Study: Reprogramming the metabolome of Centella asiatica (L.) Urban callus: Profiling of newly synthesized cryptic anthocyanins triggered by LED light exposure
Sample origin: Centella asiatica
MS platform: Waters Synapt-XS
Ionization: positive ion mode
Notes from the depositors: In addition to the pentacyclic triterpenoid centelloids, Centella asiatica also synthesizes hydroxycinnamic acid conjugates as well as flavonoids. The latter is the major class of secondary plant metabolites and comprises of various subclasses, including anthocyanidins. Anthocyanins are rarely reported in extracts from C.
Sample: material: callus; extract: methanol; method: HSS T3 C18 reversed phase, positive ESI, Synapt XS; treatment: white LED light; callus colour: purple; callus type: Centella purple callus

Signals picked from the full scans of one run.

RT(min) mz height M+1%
8.70 354.232 2.4e2 -
8.70 345.144 3.0e2 -
8.71 171.159 3.2e2 -
8.72 187.142 3.0e2 -
8.72 194.132 2.8e2 -
8.74 438.230 2.4e2 -
8.74 227.153 2.8e2 -
8.74 445.208 2.4e2 -
8.75 302.172 4.8e2 -
8.75 284.181 4.3e2 -
8.75 181.144 2.6e2 -
8.76 446.196 2.4e2 -
8.76 195.080 3.1e2 -
8.76 261.142 2.6e2 -
8.76 263.161 2.4e2 -
8.76 158.015 2.4e2 -
8.77 280.117 3.7e2 -
8.77 460.179 2.5e2 -
8.77 443.187 2.4e2 -
8.78 553.339 2.3e2 -
8.78 261.146 2.3e2 -
8.79 446.202 4.8e2 -
8.79 247.185 3.0e2 -
8.79 163.088 2.7e2 -
8.79 401.174 4.2e2 -
8.80 443.201 6.6e2 -
8.80 539.286 4.2e2 23
8.80 448.220 2.7e2 -
8.80 396.216 6.6e2 -
8.80 539.291 5.3e2 -
8.80 449.181 3.0e2 -
8.80 354.313 2.6e2 -
8.82 171.163 3.5e2 -
8.84 430.168 2.6e2 -
8.85 337.116 3.0e2 -
8.85 395.122 2.2e2 -
8.85 224.146 3.7e2 -
8.85 231.071 2.3e2 -
8.85 413.138 3.2e2 -
8.86 280.118 3.1e2 -
8.86 448.225 2.6e2 -
8.86 247.182 2.4e2 -
8.87 238.125 4.9e2 -
8.88 366.312 3.1e2 -
8.88 344.251 3.1e2 -
8.89 200.001 4.4e2 -
8.89 191.008 4.1e2 -
8.89 227.155 4.0e2 -
8.89 247.191 2.4e2 -
8.90 181.148 3.4e2 -
8.90 183.127 5.0e2 -
8.91 407.215 4.6e2 -
8.91 354.321 2.4e2 -
8.92 459.157 3.0e2 -
8.92 354.311 2.4e2 -
8.92 461.174 6.2e2 -
8.92 484.276 3.2e2 -
8.93 224.146 3.5e2 -
8.93 459.166 3.0e2 -
8.93 251.602 2.5e2 -
8.93 247.185 3.2e2 -
8.94 195.116 5.2e2 -
8.96 392.229 2.1e2 -
8.96 448.226 4.4e2 -
8.97 194.132 2.9e2 -
8.98 280.116 2.8e2 -
8.98 407.223 2.7e2 -
8.99 158.975 3.2e2 -
8.99 502.188 2.4e2 -
9.00 158.014 2.5e2 -
9.00 293.138 7.1e2 -
9.01 408.253 2.6e2 -
9.02 324.132 5.3e2 -
9.02 262.148 2.9e2 -
9.03 244.136 3.0e2 -
9.03 194.137 2.2e2 -
9.03 215.135 3.3e2 -
9.03 187.141 3.1e2 -
9.04 177.068 6.1e2 -
9.04 339.132 4.2e2 -
9.04 325.160 2.6e2 -
9.04 541.195 2.5e2 -
9.04 227.154 2.2e2 -
9.05 193.100 5.7e2 -
9.05 262.148 2.9e2 -
9.05 195.081 2.5e2 -
9.05 417.162 2.3e2 -
9.06 477.211 4.0e2 32
9.06 440.243 2.3e2 -
9.06 181.144 2.2e2 -
9.06 171.162 3.5e2 -
9.06 354.311 2.8e2 -
9.07 589.232 2.5e2 -
9.08 423.216 2.7e2 -
9.08 332.700 2.6e2 -
9.09 191.010 2.7e2 -
9.09 158.017 2.5e2 -
9.09 474.194 2.6e2 -
9.09 187.139 2.2e2 -
9.09 445.204 5.9e2 -
